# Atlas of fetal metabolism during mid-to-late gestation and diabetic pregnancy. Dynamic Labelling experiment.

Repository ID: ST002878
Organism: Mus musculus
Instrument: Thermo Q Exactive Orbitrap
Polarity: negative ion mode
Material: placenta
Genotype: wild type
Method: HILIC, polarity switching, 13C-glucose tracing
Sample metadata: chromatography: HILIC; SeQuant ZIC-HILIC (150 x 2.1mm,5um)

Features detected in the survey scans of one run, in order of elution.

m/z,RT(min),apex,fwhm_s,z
144.0440,4.63,1.0e5,22,-
207.0763,4.63,9.2e4,19,-
144.9740,4.63,7.4e4,19,-
100.9842,4.63,6.9e4,249,-
248.0765,4.63,5.1e4,16,-
142.9947,4.63,5.0e4,19,-
218.0659,4.63,4.6e4,16,-
224.0902,4.63,3.3e4,48,-
183.0260,4.63,3.3e4,13,-
415.1822,4.63,2.8e4,16,-
286.0900,4.63,2.7e4,16,-
247.0926,4.63,2.3e4,16,-
257.0883,4.63,2.3e4,13,-
96.9683,4.63,1.6e4,61,-
121.0506,4.63,1.5e4,25,-
131.0699,4.63,1.5e4,61,-
196.0715,4.68,2.4e5,16,-
202.1073,4.68,2.3e5,28,1
160.0964,4.68,1.5e5,22,-
158.1172,4.68,1.1e5,19,-
178.0530,4.68,9.4e4,16,-
173.0918,4.68,8.5e4,19,-
150.0158,4.68,7.5e4,13,-
187.0836,4.68,6.8e4,38,-
207.0433,4.68,3.4e4,16,-
220.1180,4.68,3.1e4,19,-
265.1186,4.68,2.8e4,13,-
467.2230,4.68,2.6e4,13,-
116.9581,4.68,1.9e4,110,-
181.0355,4.68,1.8e4,13,-
120.0552,4.68,1.8e4,78,-
118.0032,4.68,1.4e4,29,-
256.0850,4.68,1.2e4,64,-
322.1133,4.73,1.9e5,19,1
264.1080,4.73,1.3e5,19,-
170.0445,4.73,3.7e4,22,-
110.0710,4.73,1.9e4,88,-
262.1441,4.73,1.7e4,170,-
282.0975,4.73,1.6e4,45,-
130.9297,4.73,1.6e4,61,-
